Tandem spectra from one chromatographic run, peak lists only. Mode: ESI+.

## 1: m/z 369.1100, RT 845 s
m/z,Int.
96.9243,38
198.1770,136
301.1420,33
369.1113,999

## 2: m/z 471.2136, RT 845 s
m/z,Int.
59.0501,23
80.0483,72
81.0551,39
87.0424,12
90.9792,8
98.9195,13
114.1087,19
149.0230,16
216.9233,13
227.0842,69
245.1526,14
335.1206,56
335.1315,160
351.0910,24
353.1358,16
413.1844,71
413.2107,133
454.3332,37
454.3478,46
471.2185,999

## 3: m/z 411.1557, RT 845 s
m/z,Int.
80.0503,11
98.9243,24
217.0126,109
353.1422,23
411.1505,999

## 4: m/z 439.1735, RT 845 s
m/z,Int.
80.0513,188
91.0519,22
94.0651,34
105.0674,48
107.0471,48
121.0683,13
133.0650,40
276.2305,145
318.2825,156
354.1502,44
360.3076,66
360.3263,177
371.1238,45
371.1445,90
439.1744,999

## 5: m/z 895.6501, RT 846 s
m/z,Int.
116.9673,64
195.0364,999
384.3315,102
401.3470,125
665.5897,664
683.6079,152
683.6330,41
701.5584,38
701.6125,576
723.6077,49
725.5892,42
895.6382,968

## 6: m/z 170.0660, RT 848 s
m/z,Int.
66.0204,95
68.9838,999
84.9624,40
86.9936,318
110.0097,169

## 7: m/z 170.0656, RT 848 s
m/z,Int.
66.0205,128
68.9833,999
84.9612,51
86.9929,281
110.0078,178
129.0403,31

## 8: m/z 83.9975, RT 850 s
m/z,Int.
40.0211,43
41.0288,64
41.0418,70
42.0366,487
43.0573,62
57.9360,999
73.9300,35

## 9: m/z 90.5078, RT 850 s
m/z,Int.
40.0215,40
41.0298,54
49.9905,70
55.9371,35
56.9672,76
57.9369,999
73.9297,43
81.9371,33
83.9396,177
84.9473,60

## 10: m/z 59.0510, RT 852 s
m/z,Int.
42.0114,47
42.0145,62
43.0200,999
59.0478,91

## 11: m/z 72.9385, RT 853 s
m/z,Int.
43.0056,303
43.0214,999
45.0395,155
49.9920,184
55.0560,257
55.9376,194
57.0339,44
72.9399,444

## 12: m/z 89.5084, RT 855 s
m/z,Int.
53.9407,44
55.9370,316
68.9925,44
71.9288,66
72.9396,123
79.9421,39
81.9385,999
82.9390,40
82.9976,56

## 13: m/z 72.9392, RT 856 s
m/z,Int.
42.0101,41
43.0215,999
45.0348,170
49.9902,316
55.0572,379
55.9342,143
58.0432,49
72.9403,163

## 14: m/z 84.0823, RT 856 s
m/z,Int.
40.0240,31
41.0424,275
42.0377,999
43.0580,157
53.0051,42
55.9379,34
57.9371,356

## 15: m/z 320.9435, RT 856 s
m/z,Int.
57.9346,37
72.9361,82
84.9608,771
100.9313,48
113.8755,51
127.8667,163
128.8705,164
128.8938,109
129.8649,164
131.8863,55
143.8596,317
144.8623,173
145.8615,810
156.8917,180
164.8327,277
170.8626,125
172.8594,505
173.8689,506
176.8884,192
180.8249,194
202.8909,274
203.8630,754
218.9894,142
219.8703,356
220.8671,999
238.8329,370
264.8870,156

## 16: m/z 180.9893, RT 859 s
m/z,Int.
54.9491,364
60.9890,67
70.9428,72
71.9534,36
72.9344,36
80.0529,249
84.9613,276
88.9082,81
88.9515,40
95.9753,999
98.9327,85
98.9777,85

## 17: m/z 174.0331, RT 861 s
m/z,Int.
46.0712,119
53.9401,77
55.9400,447
56.9440,371
56.9661,133
57.9433,214
59.9313,435
68.9430,262
70.9561,178
71.9532,134
72.0499,149
72.9382,999
73.9377,91
74.0593,166
74.9295,122
83.9278,97
83.9731,97
84.9618,615
86.9475,98
88.9140,83
90.9038,770
91.9031,236
96.9333,104
100.9593,176
101.9406,71
101.9509,106
102.9478,107
106.0651,109
113.9608,225
114.9433,151
114.9831,245
115.0498,38
117.0567,114
127.8896,278
132.9274,162
140.9176,83

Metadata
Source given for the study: unidentified soil organisms
Acquired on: TripleTOF 5600
Material: soil
Method: positive mode, TripleTOF 5600
Dataset: Nitrogen deposition soil samples
Keywords: untargeted soil metabolomics
